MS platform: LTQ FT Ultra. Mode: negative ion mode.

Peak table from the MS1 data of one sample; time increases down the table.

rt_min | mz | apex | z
15.85 | 522.243 | 1.8e3 | -
15.85 | 439.234 | 1.5e3 | -
15.85 | 492.233 | 1.5e3 | -
15.88 | 246.910 | 5.1e3 | -
15.88 | 814.365 | 3.9e3 | -
15.88 | 533.276 | 3.5e3 | -
15.88 | 617.297 | 1.4e3 | -
15.92 | 508.228 | 1.8e3 | -
15.92 | 419.135 | 1.4e3 | -
15.95 | 504.233 | 1.9e3 | -
15.95 | 519.297 | 1.4e3 | -
15.99 | 401.161 | 1.3e3 | -
16.03 | 505.281 | 2.4e3 | -
16.03 | 605.261 | 2.1e3 | -
16.03 | 621.292 | 1.5e3 | -
16.10 | 449.255 | 1.5e3 | -
16.10 | 575.287 | 1.4e3 | -
16.21 | 529.208 | 2.1e3 | -
16.25 | 601.266 | 1.7e3 | -
16.29 | 220.968 | 3.6e3 | -
16.29 | 503.266 | 2.8e3 | -
16.29 | 517.281 | 2.2e3 | -
16.29 | 457.224 | 1.7e3 | -
16.40 | 700.196 | 3.6e3 | -
16.44 | 515.266 | 1.8e3 | -
16.44 | 519.297 | 1.3e3 | -
16.47 | 473.255 | 1.6e3 | -
16.51 | 587.250 | 1.1e3 | -
16.55 | 449.255 | 1.6e3 | -
16.67 | 363.182 | 5.0e3 | -
16.71 | 417.156 | 1.9e3 | -
16.87 | 164.836 | 3.2e3 | -
16.87 | 481.245 | 1.2e3 | -
16.91 | 429.192 | 1.6e3 | -
16.99 | 391.213 | 1.9e3 | -
16.99 | 443.208 | 1.7e3 | -
17.07 | 220.968 | 2.6e3 | -
17.23 | 814.339 | 2.6e3 | -
17.23 | 365.197 | 1.2e3 | -
17.36 | 403.213 | 1.4e3 | -
17.56 | 384.935 | 4.6e3 | -
17.69 | 447.239 | 1.4e3 | -
17.81 | 814.310 | 2.9e3 | -
17.81 | 459.239 | 1.5e3 | -
17.81 | 665.217 | 1.5e3 | -
17.84 | 505.245 | 2.0e3 | -
17.93 | 362.941 | 1.6e3 | -
18.18 | 814.328 | 2.2e3 | -
18.23 | 220.972 | 2.5e3 | -
18.23 | 507.260 | 1.5e3 | -
18.40 | 475.234 | 1.2e3 | -
18.66 | 362.941 | 1.3e3 | -
19.13 | 362.941 | 1.4e3 | -
19.39 | 814.295 | 2.5e3 | -
19.52 | 448.354 | 1.1e3 | -
19.65 | 220.974 | 2.4e3 | -
20.00 | 498.916 | 2.4e3 | -
20.21 | 656.885 | 5.7e3 | -
20.43 | 514.893 | 1.6e3 | -
20.56 | 448.359 | 1.2e3 | -
20.82 | 558.594 | 1.6e3 | -
20.82 | 665.232 | 1.2e3 | -
20.91 | 220.976 | 2.6e3 | -
20.95 | 224.181 | 1.1e3 | -
21.03 | 325.184 | 1.7e3 | -
21.17 | 792.860 | 1.7e3 | -
21.30 | 588.898 | 1.3e3 | -
21.51 | 814.298 | 2.4e3 | -
21.69 | 280.983 | 2.4e3 | -
21.99 | 814.283 | 2.1e3 | -
22.12 | 448.363 | 1.2e3 | -
22.47 | 620.547 | 1.3e3 | -
22.51 | 384.718 | 1.7e3 | -
22.60 | 814.307 | 2.3e3 | -
22.77 | 220.978 | 2.5e3 | -
22.81 | 814.327 | 2.3e3 | -
22.85 | 224.184 | 1.1e3 | -
22.94 | 384.718 | 1.7e3 | -
22.98 | 445.239 | 1.2e3 | -
23.24 | 446.671 | 2.3e3 | -
23.24 | 506.627 | 1.3e3 | -
23.37 | 325.184 | 2.1e3 | -
23.45 | 814.374 | 2.2e3 | -
23.67 | 678.506 | 1.3e3 | -
23.88 | 330.980 | 5.6e3 | -
23.88 | 814.401 | 2.1e3 | -
23.88 | 394.976 | 1.7e3 | -
23.92 | 665.235 | 1.3e3 | -
24.05 | 408.269 | 1.9e3 | -
24.09 | 224.183 | 1.1e3 | -
24.22 | 493.130 | 3.3e3 | -
24.22 | 491.133 | 2.9e3 | -
24.39 | 513.238 | 1.6e3 | -
24.39 | 665.237 | 1.2e3 | -
24.48 | 224.184 | 1.2e3 | -
24.52 | 814.435 | 2.4e3 | -
24.65 | 491.133 | 4.1e3 | -
24.65 | 451.292 | 1.4e3 | -
24.78 | 454.274 | 2.4e3 | -
24.86 | 493.130 | 5.2e3 | -
